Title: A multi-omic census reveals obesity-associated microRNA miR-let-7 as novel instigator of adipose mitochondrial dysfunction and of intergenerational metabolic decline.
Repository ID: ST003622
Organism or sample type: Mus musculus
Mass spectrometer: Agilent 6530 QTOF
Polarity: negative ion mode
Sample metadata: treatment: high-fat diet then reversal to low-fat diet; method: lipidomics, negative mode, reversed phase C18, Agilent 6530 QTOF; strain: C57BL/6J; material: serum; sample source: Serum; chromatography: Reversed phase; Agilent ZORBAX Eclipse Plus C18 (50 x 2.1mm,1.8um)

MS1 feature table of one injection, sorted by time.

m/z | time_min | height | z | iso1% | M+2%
775.283 | 3.72 | 1.5e3 | 1 | 43 | -
379.252 | 3.72 | 1.4e3 | - | - | -
1204.265 | 3.72 | 1.2e3 | - | - | -
643.422 | 3.72 | 1.2e3 | - | - | -
605.258 | 3.72 | 3.2e3 | 1 | 32 | -
687.262 | 3.72 | 3.1e3 | 1 | 29 | -
753.522 | 3.72 | 2.8e3 | 1 | 55 | -
693.279 | 3.72 | 2.5e3 | 1 | 50 | -
669.450 | 3.72 | 1.8e3 | - | - | -
769.264 | 3.72 | 1.7e3 | 1 | 33 | -
501.241 | 3.72 | 1.7e3 | 1 | 40 | -
835.527 | 3.72 | 1.5e3 | 1 | 53 | -
587.464 | 3.72 | 1.3e3 | - | - | -
606.258 | 3.72 | 1.1e3 | - | - | -
530.275 | 3.73 | 2.9e3 | - | - | -
395.277 | 3.73 | 2.1e3 | - | - | -
351.249 | 3.73 | 2.1e3 | - | - | -
669.461 | 3.73 | 1.6e3 | - | - | -
831.505 | 3.73 | 1.6e3 | - | - | -
463.245 | 3.73 | 1.4e3 | - | - | -
477.280 | 3.73 | 1.2e3 | - | - | -
851.270 | 3.73 | 1.1e3 | - | - | -
612.465 | 3.74 | 3.0e3 | 1 | 46 | 20
515.257 | 3.74 | 1.3e3 | - | - | -
341.222 | 3.74 | 1.2e3 | - | - | -
277.183 | 3.75 | 2.0e3 | - | - | -
533.308 | 3.75 | 2.0e3 | - | - | -
179.056 | 3.76 | 1.8e3 | - | - | -
415.300 | 3.76 | 1.6e3 | - | - | -
401.138 | 3.76 | 1.4e3 | - | - | -
300.008 | 3.76 | 1.2e3 | - | - | -
171.098 | 3.76 | 1.2e3 | - | - | -
195.082 | 3.77 | 1.4e3 | - | - | -
738.502 | 3.77 | 1.1e3 | - | - | -
333.280 | 3.78 | 2.8e3 | 1 | 37 | -
422.136 | 3.78 | 1.9e3 | - | - | -
181.071 | 3.78 | 1.4e3 | - | - | -
727.509 | 3.78 | 1.4e3 | 1 | 55 | -
855.503 | 3.79 | 2.9e3 | 1 | 63 | -
583.400 | 3.79 | 1.6e3 | - | - | -
283.033 | 3.79 | 1.5e3 | - | - | -
792.577 | 3.79 | 1.5e3 | - | - | -
227.128 | 3.80 | 2.0e3 | - | - | -
300.010 | 3.80 | 1.5e3 | - | - | -
239.095 | 3.81 | 2.8e3 | - | - | -
423.142 | 3.81 | 1.4e3 | - | - | -
778.515 | 3.82 | 2.6e3 | 1 | 41 | 29
475.210 | 3.82 | 1.2e3 | - | - | -
423.149 | 3.82 | 1.8e3 | - | - | -
762.510 | 3.82 | 1.4e3 | 1 | 46 | -
277.188 | 3.82 | 1.4e3 | - | - | -
673.448 | 3.84 | 1.5e3 | - | - | -
285.179 | 3.84 | 1.1e3 | - | - | -
389.291 | 3.85 | 2.2e3 | - | - | -
724.443 | 3.85 | 1.2e3 | - | - | -
555.289 | 3.86 | 1.9e3 | 1 | 44 | -
602.467 | 3.87 | 1.5e3 | - | - | -
637.291 | 3.87 | 1.2e3 | - | - | -
752.472 | 3.87 | 1.2e3 | 1 | 56 | -
549.274 | 3.87 | 1.2e3 | - | - | -
419.240 | 3.87 | 1.1e3 | - | - | -
808.504 | 3.88 | 2.3e3 | 1 | 34 | 26
155.005 | 3.90 | 1.6e3 | - | - | -
234.976 | 3.90 | 1.5e3 | - | - | -
831.503 | 3.90 | 1.5e3 | 1 | 60 | -
657.360 | 3.90 | 1.2e3 | - | - | -
239.094 | 3.91 | 2.7e3 | - | - | -
130.944 | 3.91 | 1.6e3 | - | - | -
179.059 | 3.91 | 1.1e3 | - | - | -
422.136 | 3.92 | 1.6e3 | - | - | -
606.364 | 3.92 | 1.5e3 | 1 | 50 | -
685.392 | 3.92 | 1.4e3 | - | - | -
221.000 | 3.92 | 1.4e3 | - | - | -
321.001 | 3.92 | 1.3e3 | - | - | -
233.029 | 3.92 | 1.9e3 | - | - | -
520.908 | 3.92 | 1.4e3 | - | - | -
715.035 | 3.92 | 1.3e3 | - | - | -
1428.824 | 3.92 | 1.2e3 | 1 | 73 | -
791.022 | 3.92 | 1.1e3 | - | - | -
714.501 | 3.93 | 3.0e3 | 1 | 52 | 15
374.992 | 3.93 | 1.7e3 | - | - | -
545.014 | 3.94 | 3.3e3 | - | - | -
113.071 | 3.94 | 2.7e3 | - | - | -
762.509 | 3.94 | 1.7e3 | - | - | -
739.505 | 3.94 | 1.4e3 | - | - | -
146.969 | 3.94 | 1.1e3 | - | - | -
785.006 | 3.94 | 1.1e3 | - | - | -
635.490 | 3.95 | 1.1e3 | - | - | -
359.294 | 3.96 | 2.2e3 | 1 | 23 | -
874.588 | 3.97 | 3.2e3 | 1 | 51 | 24
627.017 | 3.97 | 3.1e3 | - | - | -
875.587 | 3.97 | 2.1e3 | 1 | 38 | -
388.029 | 3.97 | 1.4e3 | - | - | -
738.507 | 3.97 | 2.4e3 | - | - | -
633.034 | 3.97 | 1.9e3 | - | - | -
901.544 | 3.99 | 2.5e3 | 1 | 60 | -
358.997 | 3.99 | 1.4e3 | - | - | -
219.011 | 3.99 | 1.1e3 | - | - | -
703.003 | 4.00 | 1.5e3 | - | - | -
158.938 | 4.01 | 1.1e3 | - | - | -
830.501 | 4.02 | 1.4e3 | - | - | -
335.033 | 4.02 | 1.3e3 | - | - | -
403.122 | 4.02 | 1.2e3 | - | - | -
225.005 | 4.03 | 1.9e3 | - | - | -
655.427 | 4.03 | 1.7e3 | 1 | 54 | -
373.011 | 4.03 | 1.7e3 | - | - | -
397.228 | 4.03 | 1.3e3 | - | - | -
181.069 | 4.04 | 1.8e3 | - | - | -
761.555 | 4.05 | 2.2e3 | - | - | -
101.003 | 4.05 | 1.9e3 | - | - | -
475.209 | 4.05 | 1.2e3 | - | - | -
626.481 | 4.06 | 2.1e3 | 1 | 52 | -
217.122 | 4.06 | 1.9e3 | - | - | -
740.522 | 4.06 | 2.3e3 | - | - | -
761.553 | 4.06 | 2.2e3 | 1 | 62 | 76
666.470 | 4.07 | 2.6e3 | 1 | 46 | -
997.519 | 4.07 | 1.8e3 | 1 | 56 | 33
441.256 | 4.07 | 1.3e3 | - | - | -
719.488 | 4.08 | 1.5e3 | 1 | 45 | -
1079.523 | 4.08 | 1.4e3 | 1 | 57 | -
160.975 | 4.09 | 1.4e3 | - | - | -
1081.695 | 4.10 | 1.6e3 | 1 | 66 | -
311.168 | 4.11 | 1.7e3 | - | - | -
101.934 | 4.11 | 1.6e3 | - | - | -
195.085 | 4.11 | 1.4e3 | - | - | -
335.294 | 4.11 | 2.3e3 | 1 | 35 | -
423.150 | 4.11 | 1.6e3 | - | - | -
319.230 | 4.11 | 1.4e3 | - | - | -
644.491 | 4.11 | 1.3e3 | 1 | 57 | -
423.326 | 4.12 | 2.9e3 | 1 | 35 | -
686.519 | 4.12 | 2.9e3 | 1 | 50 | -
788.524 | 4.12 | 2.6e3 | 1 | 54 | 30
646.504 | 4.12 | 1.9e3 | 1 | 47 | -
441.252 | 4.12 | 1.4e3 | - | - | -
294.179 | 4.12 | 1.2e3 | - | - | -
431.168 | 4.12 | 1.1e3 | - | - | -
918.611 | 4.13 | 2.5e3 | 1 | 65 | -
277.184 | 4.13 | 2.5e3 | - | - | -
1119.492 | 4.13 | 2.4e3 | 1 | 62 | 26
963.521 | 4.13 | 1.7e3 | 1 | 68 | -
150.999 | 4.13 | 1.5e3 | - | - | -
352.214 | 4.13 | 1.2e3 | - | - | -
378.098 | 4.13 | 1.1e3 | - | - | -
1225.744 | 4.14 | 1.8e3 | 1 | 88 | 39
894.579 | 4.14 | 1.7e3 | - | - | -
1079.680 | 4.14 | 1.2e3 | 1 | 66 | -
431.178 | 4.14 | 1.1e3 | - | - | -
1103.528 | 4.15 | 3.4e3 | 1 | 59 | -
1037.493 | 4.15 | 2.4e3 | 1 | 69 | -
1185.528 | 4.15 | 2.1e3 | 1 | 60 | -
1015.508 | 4.15 | 1.9e3 | 1 | 63 | -
1201.496 | 4.15 | 1.3e3 | 1 | 61 | -
266.150 | 4.15 | 1.2e3 | - | - | -
325.186 | 4.15 | 1.1e3 | - | - | -
219.005 | 4.15 | 1.1e3 | - | - | -
666.990 | 4.15 | 1.1e3 | - | - | -
397.330 | 4.16 | 2.2e3 | 1 | 34 | -
138.021 | 4.16 | 1.4e3 | - | - | -
285.179 | 4.16 | 1.3e3 | - | - | -
983.016 | 4.16 | 1.2e3 | - | - | -
684.484 | 4.16 | 2.4e3 | - | - | -
155.001 | 4.16 | 2.1e3 | - | - | -
423.141 | 4.16 | 1.6e3 | - | - | -
285.183 | 4.16 | 1.2e3 | - | - | -
171.099 | 4.16 | 1.1e3 | - | - | -
475.212 | 4.17 | 1.4e3 | - | - | -
297.275 | 4.17 | 1.4e3 | - | - | -
154.999 | 4.18 | 1.8e3 | - | - | -
718.546 | 4.18 | 1.7e3 | - | - | -
819.519 | 4.18 | 1.7e3 | - | - | -
325.182 | 4.18 | 1.4e3 | - | - | -
685.509 | 4.19 | 1.4e3 | - | - | -
917.552 | 4.20 | 1.4e3 | - | - | -
269.092 | 4.20 | 1.4e3 | - | - | -
253.032 | 4.20 | 1.3e3 | - | - | -
221.013 | 4.20 | 1.3e3 | - | - | -
146.971 | 4.20 | 1.1e3 | - | - | -
1005.579 | 4.21 | 1.4e3 | 1 | 51 | -
762.562 | 4.21 | 1.2e3 | - | - | -
999.574 | 4.21 | 1.2e3 | - | - | -
842.571 | 4.22 | 2.1e3 | - | - | -
321.001 | 4.22 | 1.2e3 | - | - | -
499.171 | 4.23 | 3.0e3 | - | - | -
462.367 | 4.23 | 2.0e3 | - | - | -
461.362 | 4.24 | 3.4e3 | - | - | -
950.613 | 4.24 | 1.4e3 | 1 | 62 | -
197.050 | 4.25 | 2.1e3 | - | - | -
225.006 | 4.25 | 1.8e3 | - | - | -
269.247 | 4.25 | 1.7e3 | - | - | -
269.085 | 4.25 | 1.3e3 | - | - | -
1003.616 | 4.25 | 1.3e3 | 1 | 59 | -
158.938 | 4.25 | 1.2e3 | - | - | -
415.305 | 4.26 | 1.5e3 | - | - | -
1023.534 | 4.26 | 1.4e3 | - | - | -
239.098 | 4.26 | 3.4e3 | - | - | -
421.157 | 4.26 | 3.3e3 | - | - | -
337.230 | 4.26 | 1.9e3 | - | - | -
1047.545 | 4.27 | 2.7e3 | 1 | 57 | -
1063.509 | 4.27 | 1.2e3 | 1 | 72 | -
482.153 | 4.27 | 1.2e3 | - | - | -
1041.522 | 4.27 | 1.2e3 | 1 | 55 | -
1450.843 | 4.27 | 1.1e3 | 1 | 76 | -
217.122 | 4.28 | 1.8e3 | - | - | -
1129.544 | 4.28 | 1.6e3 | 1 | 78 | -
441.256 | 4.28 | 1.5e3 | - | - | -
171.096 | 4.28 | 1.4e3 | - | - | -
269.090 | 4.28 | 1.3e3 | - | - | -
795.517 | 4.28 | 1.2e3 | - | - | -
195.082 | 4.29 | 1.4e3 | - | - | -
890.633 | 4.29 | 1.2e3 | - | - | -
712.535 | 4.30 | 1.5e3 | 1 | 67 | -
827.506 | 4.30 | 1.4e3 | 1 | 71 | -
423.145 | 4.30 | 1.8e3 | - | - | -
829.564 | 4.30 | 1.7e3 | 1 | 62 | -
422.137 | 4.32 | 2.4e3 | - | - | -
769.504 | 4.32 | 1.9e3 | 1 | 50 | -
495.367 | 4.32 | 1.6e3 | - | - | -
629.499 | 4.32 | 1.5e3 | - | - | -
613.482 | 4.32 | 1.5e3 | - | - | -
779.585 | 4.32 | 1.3e3 | - | - | -
1063.687 | 4.33 | 3.3e3 | 1 | 61 | 24
423.141 | 4.33 | 1.8e3 | - | - | -
138.020 | 4.33 | 1.6e3 | - | - | -
762.536 | 4.33 | 1.4e3 | 1 | 60 | -
150.999 | 4.33 | 1.4e3 | - | - | -
403.122 | 4.33 | 1.4e3 | - | - | -
121.031 | 4.34 | 1.8e3 | - | - | -
448.174 | 4.34 | 1.1e3 | - | - | -
628.497 | 4.35 | 3.2e3 | - | - | -
777.575 | 4.35 | 2.9e3 | 1 | 49 | -
847.535 | 4.35 | 2.7e3 | 1 | 57 | -
358.997 | 4.35 | 1.4e3 | - | - | -
388.033 | 4.35 | 1.2e3 | - | - | -
101.002 | 4.36 | 2.0e3 | - | - | -
283.034 | 4.36 | 1.8e3 | - | - | -
223.140 | 4.39 | 1.6e3 | - | - | -
375.173 | 4.39 | 1.2e3 | - | - | -
917.537 | 4.40 | 1.8e3 | 1 | 51 | -
771.524 | 4.41 | 3.1e3 | 1 | 46 | -
867.539 | 4.41 | 1.5e3 | 1 | 66 | -
742.536 | 4.42 | 2.1e3 | - | - | -
155.001 | 4.42 | 1.9e3 | - | - | -
321.003 | 4.42 | 1.2e3 | - | - | -
721.502 | 4.42 | 1.2e3 | 1 | 52 | -
709.019 | 4.43 | 1.7e3 | - | - | -
736.514 | 4.43 | 1.3e3 | - | - | -
953.539 | 4.43 | 1.3e3 | - | - | -
766.537 | 4.44 | 1.5e3 | - | - | -
417.036 | 4.44 | 1.2e3 | - | - | -
551.031 | 4.45 | 2.6e3 | - | - | -
767.533 | 4.45 | 1.8e3 | - | - | -
253.034 | 4.45 | 1.2e3 | - | - | -
393.297 | 4.46 | 2.6e3 | 1 | 22 | -
983.009 | 4.46 | 1.6e3 | - | - | -
795.552 | 4.47 | 2.6e3 | 1 | 57 | -
874.577 | 4.47 | 2.0e3 | 1 | 50 | -
233.029 | 4.47 | 1.7e3 | - | - | -
822.593 | 4.48 | 2.6e3 | 1 | 59 | -
791.543 | 4.48 | 1.6e3 | - | - | -
482.148 | 4.48 | 1.1e3 | - | - | -
101.000 | 4.49 | 2.0e3 | - | - | -
848.557 | 4.49 | 1.2e3 | - | - | -
373.010 | 4.51 | 1.8e3 | - | - | -
621.000 | 4.51 | 1.6e3 | - | - | -
1426.842 | 4.52 | 3.0e3 | 1 | 78 | 45
913.582 | 4.52 | 2.3e3 | 1 | 63 | -
897.553 | 4.52 | 2.1e3 | - | - | -
285.180 | 4.52 | 1.4e3 | - | - | -
455.014 | 4.52 | 1.1e3 | - | - | -
239.095 | 4.53 | 3.3e3 | - | - | -
335.033 | 4.53 | 1.6e3 | - | - | -
696.540 | 4.53 | 1.3e3 | - | - | -
869.547 | 4.53 | 1.1e3 | - | - | -
773.542 | 4.54 | 1.3e3 | 1 | 64 | -
291.008 | 4.55 | 2.5e3 | - | - | -
870.549 | 4.55 | 2.3e3 | - | - | -
101.005 | 4.55 | 2.1e3 | - | - | -
203.030 | 4.55 | 1.5e3 | - | - | -
197.049 | 4.55 | 2.2e3 | - | - | -
181.071 | 4.55 | 2.1e3 | - | - | -
209.004 | 4.55 | 1.6e3 | - | - | -
269.089 | 4.55 | 1.5e3 | - | - | -
150.998 | 4.55 | 1.5e3 | - | - | -
195.083 | 4.55 | 1.4e3 | - | - | -
419.311 | 4.56 | 2.3e3 | 1 | 33 | -
337.229 | 4.56 | 2.1e3 | - | - | -
1089.593 | 4.56 | 1.6e3 | 1 | 62 | -
365.032 | 4.56 | 1.2e3 | - | - | -
1083.576 | 4.57 | 1.5e3 | 1 | 67 | -
294.178 | 4.57 | 1.3e3 | - | - | -
1165.577 | 4.57 | 1.2e3 | - | - | -
1007.591 | 4.58 | 2.7e3 | 1 | 52 | -
422.133 | 4.58 | 2.4e3 | - | - | -
217.122 | 4.58 | 1.9e3 | - | - | -
253.030 | 4.58 | 1.6e3 | - | - | -
725.926 | 4.58 | 1.5e3 | 2 | 87 | -
756.557 | 4.58 | 1.3e3 | - | - | -
737.535 | 4.59 | 2.6e3 | 1 | 53 | 58
340.125 | 4.59 | 1.9e3 | - | - | -
762.875 | 4.59 | 1.1e3 | - | - | -
687.541 | 4.59 | 3.0e3 | 1 | 49 | -
838.559 | 4.59 | 2.9e3 | - | - | -
919.568 | 4.59 | 2.7e3 | - | - | -
860.580 | 4.59 | 1.6e3 | - | - | -
1001.573 | 4.59 | 1.5e3 | 1 | 87 | -
89.024 | 4.60 | 2.9e3 | - | - | -
225.005 | 4.60 | 2.4e3 | - | - | -
375.178 | 4.60 | 2.1e3 | - | - | -
1025.560 | 4.60 | 1.5e3 | 1 | 74 | -
700.525 | 4.60 | 1.1e3 | 1 | 49 | -
1330.065 | 4.61 | 1.5e3 | 1 | 76 | 59
867.503 | 4.61 | 1.4e3 | 1 | 45 | -
217.162 | 4.61 | 1.1e3 | - | - | -
461.362 | 4.62 | 2.7e3 | - | - | -
684.538 | 4.62 | 1.6e3 | - | - | -
774.543 | 4.62 | 1.6e3 | - | - | -
1256.003 | 4.63 | 2.0e3 | 1 | 94 | 61
555.440 | 4.63 | 1.3e3 | - | - | -
685.535 | 4.63 | 1.2e3 | - | - | -
411.347 | 4.64 | 1.5e3 | - | - | -
720.525 | 4.64 | 1.1e3 | - | - | -
798.538 | 4.64 | 1.6e3 | - | - | -
991.551 | 4.65 | 1.6e3 | 1 | 58 | -
1131.557 | 4.66 | 3.1e3 | - | - | -
779.558 | 4.66 | 1.3e3 | - | - | -
1043.538 | 4.67 | 3.3e3 | 1 | 58 | 34
455.111 | 4.67 | 1.4e3 | - | - | -
888.138 | 4.67 | 1.3e3 | - | - | -
1065.521 | 4.68 | 3.0e3 | - | - | -
997.561 | 4.68 | 1.5e3 | - | - | -
983.523 | 4.68 | 1.5e3 | 1 | 59 | -
454.117 | 4.69 | 2.2e3 | - | - | -
1147.526 | 4.69 | 2.1e3 | 1 | 70 | 33
1132.563 | 4.69 | 1.9e3 | - | - | -
1021.527 | 4.69 | 1.6e3 | - | - | -
753.537 | 4.69 | 1.2e3 | - | - | -
830.559 | 4.69 | 3.2e3 | 1 | 50 | -
1641.097 | 4.69 | 1.1e3 | 1 | 92 | -
806.589 | 4.70 | 1.4e3 | - | - | -
1213.558 | 4.70 | 1.2e3 | - | - | -
764.542 | 4.71 | 2.8e3 | 1 | 51 | -
711.515 | 4.71 | 2.6e3 | - | - | -
806.599 | 4.71 | 1.4e3 | - | - | -
288.020 | 4.71 | 1.3e3 | - | - | -
752.534 | 4.72 | 2.5e3 | - | - | -
1066.527 | 4.72 | 2.0e3 | - | - | -
777.556 | 4.72 | 2.0e3 | 1 | 51 | -
221.002 | 4.72 | 1.1e3 | - | - | -
972.554 | 4.73 | 1.2e3 | 1 | 80 | -
978.569 | 4.74 | 2.6e3 | 1 | 55 | -
776.575 | 4.74 | 1.5e3 | - | - | -
740.527 | 4.74 | 1.3e3 | - | - | -
267.231 | 4.74 | 1.1e3 | - | - | -
359.185 | 4.74 | 1.1e3 | - | - | -
944.562 | 4.75 | 3.1e3 | 1 | 57 | -
751.532 | 4.75 | 1.9e3 | - | - | -
254.219 | 4.75 | 1.4e3 | - | - | -
979.576 | 4.76 | 1.5e3 | - | - | -
659.511 | 4.77 | 3.0e3 | 1 | 44 | -
873.550 | 4.77 | 2.4e3 | - | - | -
499.172 | 4.77 | 2.1e3 | - | - | -
856.575 | 4.77 | 2.1e3 | - | - | -
796.552 | 4.78 | 3.2e3 | 1 | 53 | 27
269.087 | 4.78 | 2.0e3 | - | - | -
466.311 | 4.78 | 1.9e3 | - | - | -
718.553 | 4.78 | 1.7e3 | - | - | -
431.177 | 4.78 | 1.5e3 | - | - | -
1003.570 | 4.78 | 1.2e3 | - | - | -
837.552 | 4.79 | 1.7e3 | - | - | -
732.558 | 4.79 | 1.3e3 | 1 | 62 | -
240.974 | 4.79 | 1.2e3 | - | - | -
579.410 | 4.79 | 1.2e3 | - | - | -
481.173 | 4.79 | 1.1e3 | - | - | -
769.545 | 4.79 | 2.4e3 | - | - | -
335.218 | 4.79 | 2.1e3 | - | - | -
746.574 | 4.79 | 2.1e3 | - | - | -
278.186 | 4.79 | 2.0e3 | - | - | -
770.549 | 4.79 | 1.9e3 | - | - | -
817.559 | 4.79 | 1.9e3 | - | - | -
139.009 | 4.79 | 1.8e3 | - | - | -
539.375 | 4.79 | 1.8e3 | - | - | -
202.033 | 4.79 | 1.7e3 | - | - | -
115.028 | 4.79 | 1.4e3 | - | - | -
381.229 | 4.80 | 2.4e3 | - | - | -
128.034 | 4.80 | 2.3e3 | - | - | -
347.147 | 4.80 | 2.3e3 | - | - | -
466.309 | 4.80 | 1.9e3 | 1 | 48 | -
1478.873 | 4.80 | 1.7e3 | 1 | 85 | -
382.133 | 4.80 | 1.6e3 | - | - | -
583.383 | 4.80 | 1.5e3 | - | - | -
417.329 | 4.80 | 1.5e3 | - | - | -
215.036 | 4.80 | 1.4e3 | - | - | -
447.034 | 4.80 | 1.4e3 | - | - | -
283.112 | 4.80 | 1.3e3 | - | - | -
256.061 | 4.80 | 1.3e3 | - | - | -
493.373 | 4.80 | 1.3e3 | - | - | -
146.980 | 4.80 | 1.2e3 | - | - | -
157.083 | 4.80 | 1.2e3 | - | - | -
851.563 | 4.80 | 1.2e3 | - | - | -
574.443 | 4.80 | 1.1e3 | - | - | -
